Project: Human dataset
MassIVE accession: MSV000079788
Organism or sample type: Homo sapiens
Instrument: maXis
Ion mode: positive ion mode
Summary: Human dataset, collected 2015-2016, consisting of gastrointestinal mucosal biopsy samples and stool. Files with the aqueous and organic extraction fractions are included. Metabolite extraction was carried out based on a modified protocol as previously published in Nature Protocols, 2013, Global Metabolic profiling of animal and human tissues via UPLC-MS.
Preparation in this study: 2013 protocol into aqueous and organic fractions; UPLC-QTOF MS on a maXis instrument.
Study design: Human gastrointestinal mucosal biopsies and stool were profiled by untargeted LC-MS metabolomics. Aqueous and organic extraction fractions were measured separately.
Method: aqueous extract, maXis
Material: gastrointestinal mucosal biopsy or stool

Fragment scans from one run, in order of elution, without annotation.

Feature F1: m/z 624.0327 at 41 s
477.9875(462)  540.0046(1085)  622.0290(10000)

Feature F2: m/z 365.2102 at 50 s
129.1012(4255)  130.0859(3757)  141.0665(1160)  141.1020(3867)  147.1126(4685)  157.0965(7368)  167.0815(1906)  169.0965(1949)  173.1282(1396)  185.0923(4568)
185.1636(6968)  186.1683(1187)  209.0900(1776)  213.1583(1443)  226.1175(1783)  238.1185(2206)  244.1278(2208)  245.1143(1620)  256.1269(1471)  262.1383(10000)
284.1233(4941)  333.1757(5317)

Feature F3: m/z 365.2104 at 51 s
129.1018(5093)  130.0858(3809)  141.1022(4077)  147.1122(4805)  157.0968(8311)  159.0752(1359)  167.0802(1342)  169.0965(3066)  185.0919(5229)  185.1643(6177)
186.1680(1183)  212.1376(1344)  213.1575(1443)  226.1169(1555)  238.1178(2595)  244.1297(1393)  245.1127(1597)  256.1291(1720)  262.1390(10000)  284.1228(5723)
302.1342(1214)  333.1751(4587)

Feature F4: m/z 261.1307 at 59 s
91.0519(909)  91.0652(1035)  124.1261(965)  129.1025(1553)  130.0625(2280)  144.0811(1791)  146.1184(1538)  150.9893(1384)  155.9902(867)  157.0073(937)
158.1401(839)  159.0905(1678)  170.0251(1007)  171.1326(853)  183.9741(839)  192.9662(839)  196.9982(1049)  197.1321(839)  202.9064(979)  210.0181(839)
244.1162(1707)  261.1307(10000)

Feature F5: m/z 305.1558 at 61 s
90.9078(901)  100.0795(863)  104.0536(825)  110.0691(1802)  113.0736(914)  120.0824(1333)  132.9547(837)  138.0730(850)  143.0691(888)  164.0843(964)
179.9254(825)  183.1096(1270)  185.1596(901)  191.0234(888)  195.0917(964)  198.0626(990)  210.9525(812)  212.9520(812)  217.8664(1003)  245.1238(1270)
263.0524(901)  305.1563(10000)

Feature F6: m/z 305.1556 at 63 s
97.0777(811)  100.0775(1417)  115.0799(688)  120.0802(1674)  144.0814(811)  147.1155(790)  160.9875(832)  170.0466(1273)  170.9116(914)  172.0409(873)
174.1099(801)  190.0686(729)  190.0905(739)  206.9756(718)  208.8801(955)  215.1391(965)  216.8657(801)  231.0445(1406)  242.0560(739)  246.8626(750)
269.0505(729)  305.1544(10000)

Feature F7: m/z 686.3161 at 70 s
129.0687(1671)  136.0638(2279)  152.0555(3721)  159.0588(1671)  214.0995(1797)  226.1549(2152)  244.1651(3875)  261.1256(8682)  270.1406(2683)  282.2907(1697)
290.7019(1646)  398.2408(10000)  399.2449(3013)  448.1928(1671)  451.4517(1721)  475.9751(1848)  539.9991(2632)  569.2399(1949)  622.0288(4329)  623.0316(2178)
649.6909(1595)  686.3134(4277)

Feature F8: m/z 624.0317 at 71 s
477.9881(440)  540.0043(1060)  622.0285(10000)

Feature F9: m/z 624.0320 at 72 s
477.9879(478)  540.0048(1174)  558.0154(446)  622.0289(10000)

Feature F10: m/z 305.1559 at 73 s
98.0653(865)  105.0744(906)  110.0713(2134)  120.0830(1018)  133.0646(1060)  136.0831(1032)  141.1143(837)  145.0158(1534)  147.0624(1548)  159.0713(879)
166.9241(920)  170.0629(837)  175.1211(837)  177.1313(977)  177.8728(851)  188.0532(1102)  200.0060(837)  227.0554(879)  231.0444(865)  237.9142(851)
267.1854(990)  305.1561(10000)

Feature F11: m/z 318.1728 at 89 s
110.0706(7090)  129.1014(4363)  130.0841(2834)  136.0754(1869)  147.1144(2864)  160.0741(1707)  164.1187(5146)  166.0602(10000)  178.1315(2864)  195.0716(2344)
199.1086(2744)  209.1378(2998)  220.1086(5254)  223.1540(2478)  237.1346(8530)  238.1318(1692)  251.1456(2181)  258.1426(3606)  259.0922(1721)  276.1540(1676)
290.1626(2151)  316.1700(1721)

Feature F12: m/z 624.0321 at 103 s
477.9870(429)  540.0046(1082)  622.0289(10000)

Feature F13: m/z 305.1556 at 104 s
49.0017(585)  98.0654(540)  105.0353(458)  114.0926(495)  129.1026(563)  146.0598(862)  148.0090(540)  153.0646(682)  162.0662(488)  163.8857(570)
168.1140(473)  170.0500(473)  170.1329(473)  170.9792(473)  172.1561(585)  173.8722(578)  181.0283(480)  190.8732(743)  215.0896(480)  231.0415(480)
299.0166(518)  305.1558(10000)

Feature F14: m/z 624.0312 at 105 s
477.9877(441)  540.0051(1068)  558.0163(423)  622.0287(10000)

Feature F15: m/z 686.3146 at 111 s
147.1110(1526)  152.0589(1554)  181.1058(1027)  196.0647(984)  244.1694(1304)  262.1247(1054)  301.1919(1539)  332.9939(1151)  377.0175(887)  398.2361(10000)
457.9921(943)  500.5679(1068)  540.0056(1345)  583.0093(1179)  602.0217(2039)  612.4333(957)  622.0251(2761)  623.0327(1345)  644.0437(930)  658.2256(943)
679.1613(916)  686.3104(2206)

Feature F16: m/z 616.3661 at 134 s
112.0545(5317)  128.0973(5127)  129.0997(10000)  130.0484(4177)  137.0635(5444)  168.0883(4050)  183.0694(4495)  203.1368(8608)  242.9446(4050)  256.1236(5190)
286.1400(4495)  292.0559(4495)  336.6860(4810)  366.1360(4746)  393.9639(4873)  396.0882(3987)  451.1944(4050)  455.9895(5444)  485.2680(4495)  564.0118(4304)
599.3382(4619)  616.3601(7026)

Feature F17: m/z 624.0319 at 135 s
477.9871(528)  540.0049(1231)  622.0288(10000)

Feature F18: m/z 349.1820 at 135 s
102.9515(663)  110.0705(1417)  120.0789(972)  136.0691(599)  142.0676(609)  147.0457(790)  157.1006(854)  183.1662(654)  188.0710(654)  189.0752(781)
198.0487(591)  225.1629(672)  233.1433(591)  234.1301(663)  235.1172(609)  248.0993(654)  249.1085(627)  261.0896(663)  267.2376(709)  311.9472(591)
327.1617(627)  349.1818(10000)

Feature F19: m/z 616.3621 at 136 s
126.0889(3794)  129.1017(9331)  141.1097(5332)  155.0755(3333)  181.1032(3589)  183.1482(3486)  208.9361(3333)  224.1356(3281)  236.1028(3333)  258.1098(4717)
266.1242(3640)  268.9854(4512)  270.0395(3640)  291.9404(3538)  325.1908(3435)  356.1896(3743)  357.1657(3743)  401.1721(3999)  477.9841(8462)  557.8303(3435)
583.3073(4512)  616.3648(10000)

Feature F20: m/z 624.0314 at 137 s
477.9880(454)  540.0046(1105)  558.0148(422)  622.0290(10000)

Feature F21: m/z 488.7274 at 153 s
112.0878(928)  120.0809(10000)  121.0818(1251)  143.1160(1021)  159.0778(1274)  171.1122(1436)  173.0564(1044)  175.1198(1865)  177.1015(1566)  182.0648(852)
205.0980(1198)  212.1010(875)  231.1125(883)  237.1335(921)  255.1436(4243)  272.1699(1987)  276.1327(1658)  286.1408(1282)  288.0808(875)  313.1102(898)
343.2109(3347)  458.2275(1611)

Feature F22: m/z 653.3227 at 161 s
120.0825(5723)  132.0760(1130)  136.0627(2440)  157.0995(1761)  158.0946(2139)  159.0789(1506)  167.0795(1175)  175.1234(1371)  183.1527(1160)  268.1321(1235)
277.1180(1642)  342.1802(1281)  360.1917(1326)  362.1303(1250)  427.2876(1205)  436.1717(1099)  444.0741(1144)  455.3543(1175)  495.1968(1099)  609.3040(1115)
622.0339(1115)  653.3236(10000)

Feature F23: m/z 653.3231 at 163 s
110.0721(1131)  129.1016(1500)  158.0919(2131)  175.1160(2024)  221.1326(1440)  231.0960(1024)  231.1138(1285)  240.1302(1036)  248.0930(1047)  259.1072(1583)
259.1382(1274)  260.1160(1298)  299.1336(1285)  360.1865(1846)  401.1364(1012)  446.2216(1047)  525.2819(1119)  573.7404(941)  574.6454(952)  609.2844(1643)
636.3165(941)  653.3224(10000)

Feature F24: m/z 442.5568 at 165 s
110.0714(10000)  111.0749(1511)  120.0793(1373)  127.0564(1002)  129.1008(2495)  130.0872(1805)  136.0758(1390)  152.0551(924)  156.0752(950)  159.0754(1356)
167.0935(1036)  175.1168(924)  195.0841(1261)  197.1115(950)  212.1149(1045)  213.0873(1201)  237.1341(1080)  246.1821(881)  257.1341(1010)  263.0998(1036)
382.1474(1243)  400.1596(1469)

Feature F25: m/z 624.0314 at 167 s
477.9879(534)  540.0051(1179)  558.0153(447)  622.0284(10000)

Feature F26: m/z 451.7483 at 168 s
102.0511(2224)  110.0723(4524)  120.0807(3784)  127.0846(3860)  129.1014(10000)  136.0750(3821)  139.0861(2776)  141.0687(2661)  155.1201(2224)  156.0769(2415)
159.0739(2167)  171.0721(2015)  187.0690(5210)  195.0827(2605)  201.1220(2566)  217.0787(2756)  240.1352(2566)  244.1670(2339)  258.1076(4258)  281.1932(2720)
287.1463(2073)  326.1666(2357)

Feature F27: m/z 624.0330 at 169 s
477.9885(455)  540.0046(1175)  622.0284(10000)

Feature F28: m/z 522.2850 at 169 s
110.0700(1421)  115.0842(1785)  116.0703(1945)  129.1015(10000)  130.0855(2372)  157.0980(2062)  183.1468(1603)  185.1640(2446)  222.1617(1614)  230.1129(1752)
240.1266(2084)  241.0853(1410)  257.1998(2051)  258.1444(1880)  272.1231(1453)  276.1548(2030)  278.1530(1453)  327.1629(1475)  345.1808(1709)  378.2084(1688)
387.1831(2041)  424.2370(1859)

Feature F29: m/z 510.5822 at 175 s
102.0531(2391)  110.0709(6348)  119.0471(1631)  120.0774(1543)  129.1023(4773)  136.0757(10000)  155.0796(1761)  157.0556(1652)  173.0911(1663)  175.1186(5078)
201.0862(2588)  209.1002(3174)  238.1293(2859)  240.1336(1663)  248.1126(2445)  258.1144(1434)  266.1242(2554)  269.1224(3032)  337.1615(1880)  417.2450(3262)
488.2792(5327)  493.2472(2021)

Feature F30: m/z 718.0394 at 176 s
129.1020(3167)  130.0506(2327)  141.1013(3501)  155.0819(3311)  169.0967(6680)  185.0903(2795)  195.0779(3254)  213.0850(3245)  240.1337(2830)  241.0815(4451)
259.0963(2058)  284.1241(2505)  298.1370(3623)  324.1204(3154)  342.1282(10000)  357.1754(2976)  360.1405(5234)  381.1727(3120)  413.1653(6587)  452.2112(1991)
470.2230(3267)  492.3049(1991)

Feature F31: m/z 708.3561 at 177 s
93.0490(1461)  110.0711(10000)  120.0795(1497)  122.0716(1556)  129.1037(4121)  130.1029(1472)  156.0772(2898)  167.0925(2351)  172.1113(1414)  178.0634(1627)
195.0855(1853)  195.1097(1733)  213.0866(1520)  227.0981(2708)  235.1180(1996)  275.1227(1710)  280.1001(1592)  321.1649(2137)  366.2053(1414)  389.1983(1663)
406.1765(1687)  544.2634(1650)

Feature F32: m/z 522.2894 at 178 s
129.1021(6279)  136.0758(2527)  141.1014(2864)  156.0751(1813)  157.0971(2112)  169.0950(4397)  185.0903(1948)  185.1656(10000)  198.0851(1669)  201.1239(1783)
212.1391(1746)  213.1593(6362)  226.1171(2834)  256.1262(2122)  284.1226(4272)  371.1524(2421)  372.1625(2169)  372.6958(5093)  373.1970(1707)  412.2210(2354)
416.2116(3027)  499.2455(1630)

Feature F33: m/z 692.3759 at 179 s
102.0533(1139)  129.1020(1543)  141.1022(2108)  169.0965(6050)  195.0753(2351)  213.0870(3123)  240.1335(10000)  241.0821(2578)  241.1349(1827)  259.0922(2037)
275.2054(1576)  311.1689(1453)  316.1148(1135)  337.1849(1307)  342.1288(7808)  343.1291(2264)  360.1370(2021)  408.2223(1600)  413.1630(3193)  431.1758(1089)
471.3222(1415)  479.2596(2013)

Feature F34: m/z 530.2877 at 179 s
110.0723(6626)  114.0927(2109)  120.0783(5034)  129.1030(5898)  130.0853(2991)  130.1046(2426)  136.0730(2343)  143.0844(2043)  147.1108(2260)  155.0802(2576)
156.0777(5664)  173.1276(10000)  174.1322(2325)  175.1181(2343)  181.1010(2026)  195.0869(2524)  195.1127(2209)  201.1201(3506)  217.0803(2408)  240.1297(2242)
369.1737(2192)  458.1980(2310)

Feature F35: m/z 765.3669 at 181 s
110.0715(9380)  157.0975(4980)  175.1219(2800)  176.1237(2620)  181.1057(2661)  209.1021(5098)  243.1335(2380)  249.1176(2360)  269.1191(2781)  280.1380(2859)
337.1582(2781)  337.1987(5161)  365.1906(6782)  408.2381(2839)  436.2256(2939)  493.2528(3140)  642.8029(2900)  651.8066(3181)  716.8391(2340)  745.3763(2380)
756.3668(2939)  765.3723(10000)

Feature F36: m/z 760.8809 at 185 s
141.1002(1978)  169.0961(3518)  213.0874(1934)  240.1337(4031)  241.0831(2474)  259.0908(1689)  311.1685(1371)  324.1183(1896)  342.1288(10000)  343.1336(1504)
360.1395(3762)  413.1649(5103)  414.1658(1429)  426.2316(1466)  426.7337(1689)  431.1754(2917)  444.2439(2505)  479.2619(1393)  541.2959(3044)  545.7985(1948)
612.3342(1896)  683.3713(1318)

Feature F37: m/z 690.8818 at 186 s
129.1019(1768)  141.0653(3145)  158.0934(1809)  167.0929(3477)  178.0605(2771)  186.0869(3210)  195.0871(10000)  216.0957(3967)  286.1405(1785)  342.1255(1735)
387.1837(1602)  423.7328(1619)  432.7378(1892)  433.2369(2050)  489.2842(2532)  490.2859(1801)  508.3048(1759)  587.8265(1750)  596.8192(1660)  597.3259(1859)
682.3768(2539)  690.8806(2954)

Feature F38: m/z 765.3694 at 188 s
110.0713(8340)  169.0960(2761)  175.1182(3025)  181.1076(3965)  209.1028(3887)  213.0855(2272)  240.1329(2593)  241.0808(1499)  266.1239(2510)  337.1971(7251)
342.1280(4744)  360.1380(2156)  365.1906(5200)  408.2330(1892)  413.1668(1719)  436.2290(3127)  444.2448(2169)  488.2817(2008)  622.2937(2169)  651.8119(2612)
652.3027(1782)  765.3698(10000)

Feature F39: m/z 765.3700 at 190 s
110.0711(6270)  157.0975(1132)  164.1175(1221)  175.1176(3137)  181.1082(3147)  209.1016(3970)  266.1232(1494)  337.1590(1500)  337.1972(4678)  338.1999(1372)
342.1270(941)  365.1927(3933)  366.1923(1257)  408.2331(2346)  436.2296(4021)  437.2318(953)  488.2820(1365)  651.8018(2751)  652.3073(2134)  745.3872(1042)
756.3672(1239)  765.3708(10000)

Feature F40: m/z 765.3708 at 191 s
110.0711(6895)  157.0971(688)  175.1179(3110)  181.1075(2181)  209.1025(3491)  238.1279(758)  266.1240(1655)  337.1599(1044)  337.1972(4543)  338.2009(958)
365.1917(3799)  366.1955(792)  408.2344(1959)  436.2291(3062)  437.2302(684)  488.2818(992)  493.2499(709)  651.8051(2385)  652.3049(1501)  715.8345(719)
745.3801(1089)  765.3698(10000)

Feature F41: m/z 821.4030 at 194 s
130.0479(1168)  169.0966(1148)  213.0866(2208)  241.0825(2194)  259.0915(1666)  276.1528(1223)  298.1367(1272)  316.1122(1173)  324.1193(1119)  326.1719(1326)
342.1282(10000)  360.1380(2996)  413.1645(5317)  414.1688(1829)  431.1740(1478)  472.2747(3386)  473.2756(2515)  605.8179(1947)  606.3174(2627)  640.3632(2898)
641.3585(1567)  741.4185(1459)

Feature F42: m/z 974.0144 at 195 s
169.0949(2781)  213.0872(3279)  240.1328(10000)  241.0834(1940)  241.1345(2180)  259.0915(1940)  316.1093(2460)  342.1310(9438)  343.1322(1980)  343.2306(2520)
360.1361(5801)  362.1449(2020)  408.2242(3540)  413.1645(9380)  431.1767(6719)  466.2282(2500)  479.2620(2180)  639.8589(1899)  670.3094(2260)  758.4208(1840)
759.4320(2140)  974.0088(3320)

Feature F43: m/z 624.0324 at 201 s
477.9878(576)  540.0047(1272)  622.0281(10000)

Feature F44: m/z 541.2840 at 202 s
110.0713(3508)  136.0752(1713)  143.1170(4414)  156.0765(10000)  158.0892(1475)  159.0750(1482)  171.1127(4292)  186.0866(1600)  187.0699(3596)  197.1280(1401)
201.1223(1321)  216.0965(3989)  227.1124(7656)  230.1113(1083)  258.1071(3076)  285.1562(1087)  286.1388(6128)  286.1714(1248)  287.1352(4719)  326.1828(1797)
329.1799(1321)  397.2128(1199)

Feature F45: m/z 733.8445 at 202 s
143.0793(758)  147.1126(750)  187.0701(861)  199.0712(621)  203.1008(561)  227.0648(3647)  245.0756(3154)  246.0776(679)  248.1602(829)  286.1051(988)
288.1180(1888)  289.1234(648)  316.1135(10000)  317.1167(1859)  349.2057(2388)  350.2086(714)  370.1371(579)  387.1500(6055)  388.1511(816)  462.2895(1304)
486.2206(822)  678.3582(537)

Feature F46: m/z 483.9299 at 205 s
110.0697(10000)  129.0999(5029)  143.1158(1305)  156.0742(7734)  157.0937(1554)  158.0898(1433)  169.0571(1335)  171.1105(1779)  171.1465(9858)  172.1493(1227)
186.0846(4333)  192.0729(1246)  199.1415(2815)  209.1009(2842)  228.1304(4758)  257.1199(2944)  266.1567(3416)  299.1661(1699)  319.1341(2920)  447.2279(1383)
481.2542(5020)  482.2545(2184)

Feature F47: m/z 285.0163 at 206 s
92.0481(1697)  108.0431(9297)  109.0457(812)  130.0144(1208)  156.0088(10000)  157.0122(768)  158.0066(528)

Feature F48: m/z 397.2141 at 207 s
120.0774(10000)  129.0993(3040)  130.0825(3062)  136.0711(936)  147.1077(3696)  155.0777(959)  171.1088(3232)  173.1227(3813)  175.1020(1224)  181.0915(3540)
183.1054(959)  185.0861(1234)  199.1010(3293)  207.1056(4373)  217.1261(1366)  230.1423(2656)  245.1246(836)  248.1528(5034)  282.1373(2283)  349.1967(1891)
350.1962(955)  359.1839(988)

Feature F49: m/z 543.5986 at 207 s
116.0676(2418)  127.0466(2377)  129.0986(5806)  145.0568(2247)  147.1085(2302)  173.0487(2225)  183.1061(1293)  185.0859(4141)  201.1179(3569)  213.0806(8477)
214.0838(1202)  226.1478(10000)  240.1278(1373)  246.1741(2493)  284.1149(7412)  285.1192(1094)  286.1296(1667)  325.2119(1310)  355.1869(1851)  383.1786(1453)
471.3142(3535)  496.2738(1108)

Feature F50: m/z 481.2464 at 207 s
110.0679(1127)  120.0764(765)  129.0977(1148)  136.0720(261)  141.0590(433)  143.1128(282)  156.0714(1196)  158.0858(255)  171.1067(329)  171.1445(1416)
186.0826(1011)  199.1389(522)  209.0954(824)  228.1275(515)  254.1432(289)  257.1154(310)  266.1515(483)  297.1130(237)  299.1613(299)  301.1202(250)
319.1284(282)  481.2475(10000)

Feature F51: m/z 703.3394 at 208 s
158.0852(1777)  159.0701(4414)  185.1222(2140)  186.0813(4128)  187.0657(5591)  197.1217(3630)  215.1314(2019)  216.0910(10000)  244.1238(1873)  287.1251(4731)
300.1458(7119)  303.1557(3242)  341.1720(2395)  383.1828(3254)  401.1917(4160)  402.1526(2534)  452.2025(2458)  480.1990(2676)  497.2169(2484)  569.2406(2554)
586.2640(5444)  587.2574(2122)

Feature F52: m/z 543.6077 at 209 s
116.0693(1416)  127.0486(3054)  129.1003(5781)  145.0583(1716)  147.1109(1320)  173.0527(1758)  183.1102(1547)  185.0894(3718)  201.1198(2593)  213.0839(7539)
226.1520(10000)  227.1551(1478)  240.1307(1089)  246.1770(1929)  284.1193(6870)  285.1226(1050)  286.1359(1398)  325.2173(1385)  355.1924(1508)  383.1858(1935)
471.3210(3916)  472.3246(1273)

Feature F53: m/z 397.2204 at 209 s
110.0692(1105)  120.0789(10000)  129.1008(4072)  130.0840(6113)  147.1095(4265)  153.1011(938)  162.0897(1356)  171.1103(3945)  173.1253(2964)  175.1061(1050)
181.0946(3337)  185.0890(1918)  189.1001(944)  199.1053(2288)  207.1101(6260)  217.1274(977)  230.1451(1729)  248.1561(6919)  282.1404(2438)  331.1905(1583)
349.2017(3264)  359.1853(2264)

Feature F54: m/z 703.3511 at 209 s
159.0729(4089)  186.0835(4868)  187.0686(9634)  189.1210(3237)  216.0934(10000)  244.1596(3621)  284.1184(3096)  287.1297(8608)  300.1499(7471)  303.1600(4202)
329.1741(2944)  341.1763(4829)  372.1445(2783)  383.1864(7129)  387.1800(3557)  401.1983(8281)  404.2072(3730)  517.2868(2808)  569.2505(4861)  586.2738(9897)
587.2785(4749)  703.3527(2991)

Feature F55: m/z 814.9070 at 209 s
161.0870(2771)  189.0840(2781)  201.1207(4189)  213.0833(4724)  226.1515(8281)  246.1780(3013)  284.1199(4575)  286.1355(7261)  325.2215(3398)  326.0957(4375)
337.1458(3071)  343.1189(4207)  355.1553(4666)  356.1567(3096)  361.1302(3672)  383.1879(4583)  456.2043(5908)  471.3203(8438)  578.3042(5669)  642.3828(3447)
773.4168(4434)  814.9066(10000)

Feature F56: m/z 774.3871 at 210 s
110.0697(3059)  129.0999(3208)  186.0833(2849)  187.0675(4617)  213.0831(1936)  215.1353(2930)  216.0948(4407)  258.1042(10000)  286.1362(3171)  286.1707(2534)
287.1298(2996)  303.1620(2046)  341.1386(2876)  371.1853(2793)  383.1852(2092)  404.2085(2240)  454.2223(2673)  472.2335(5337)  586.2723(2489)  657.3087(2996)
658.3145(2406)  774.3867(5283)

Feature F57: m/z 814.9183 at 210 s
147.1104(4863)  171.0753(6050)  183.1117(4055)  189.0859(3625)  201.1208(3230)  213.0842(6802)  226.1549(6064)  229.1233(3796)  258.1435(3315)  284.1250(4226)
286.1374(10000)  342.1643(3608)  343.1244(5601)  355.1601(7163)  355.1929(3796)  440.2492(6221)  456.2077(6050)  457.2105(3728)  471.3271(6323)  578.3102(5703)
578.8093(4880)  814.9213(5376)

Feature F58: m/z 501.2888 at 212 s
118.0868(3833)  129.1032(10000)  141.0669(2500)  155.1192(3865)  158.0936(4346)  183.1503(3005)  186.0894(2732)  187.0723(3730)  189.1245(5928)  200.1764(3315)
216.0982(3420)  240.1352(2988)  242.1154(4011)  258.1096(7158)  271.2153(2656)  286.1432(3147)  299.2099(3770)  368.2323(3906)  371.1930(2349)  414.2381(4434)
457.2790(2583)  485.2750(7632)

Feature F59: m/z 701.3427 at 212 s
129.1039(2371)  171.0759(4019)  173.0585(3984)  201.1226(2844)  213.0865(3511)  244.1678(10000)  258.1473(2460)  284.1250(5151)  286.1425(5073)  303.1119(2495)
355.1628(5229)  355.1994(4082)  361.1399(2798)  373.1746(2424)  383.1934(3467)  415.2290(2522)  456.2109(3306)  464.7354(2468)  474.2205(2371)  546.2731(3564)
547.2679(2593)  645.3408(2559)

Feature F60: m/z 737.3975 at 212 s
129.1030(7290)  130.0854(1434)  147.1151(1627)  186.1239(2086)  187.1274(1145)  197.1667(1151)  215.1366(1298)  226.1549(1610)  244.1659(10000)  283.1404(2551)
301.1526(2539)  357.2518(1934)  396.2281(1162)  400.2228(1655)  414.2384(6382)  415.2328(1122)  507.1730(1088)  513.3058(2847)  514.3109(1389)  605.2427(1241)
700.3159(1383)  737.3983(2771)

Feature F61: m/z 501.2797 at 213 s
118.0847(4324)  129.1004(10000)  141.0635(2856)  155.1156(3289)  158.0897(3882)  183.1462(4185)  186.0833(2651)  187.0684(4158)  189.1204(4695)  200.1727(3506)
216.0944(4658)  240.1303(2517)  242.1097(3708)  258.1045(6294)  271.2088(2462)  286.1354(4077)  299.2030(3215)  368.2234(3418)  371.1856(2205)  414.2284(3191)
457.2691(3130)  485.2632(8408)

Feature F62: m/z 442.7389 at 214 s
129.1006(4412)  136.0731(678)  143.1144(1377)  155.1162(1075)  157.0965(1080)  157.1310(799)  187.1044(10000)  188.1082(1759)  189.0822(704)  199.1023(844)
199.1766(673)  215.1348(799)  217.0795(769)  226.1452(734)  242.1822(1985)  244.0879(1382)  251.1717(673)  272.1184(1256)  293.2185(769)  341.2581(764)
344.1926(920)  400.2066(774)

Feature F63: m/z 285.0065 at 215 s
92.0451(1542)  108.0392(10000)  109.0418(678)  130.0100(1312)  156.0035(8486)  157.0051(544)
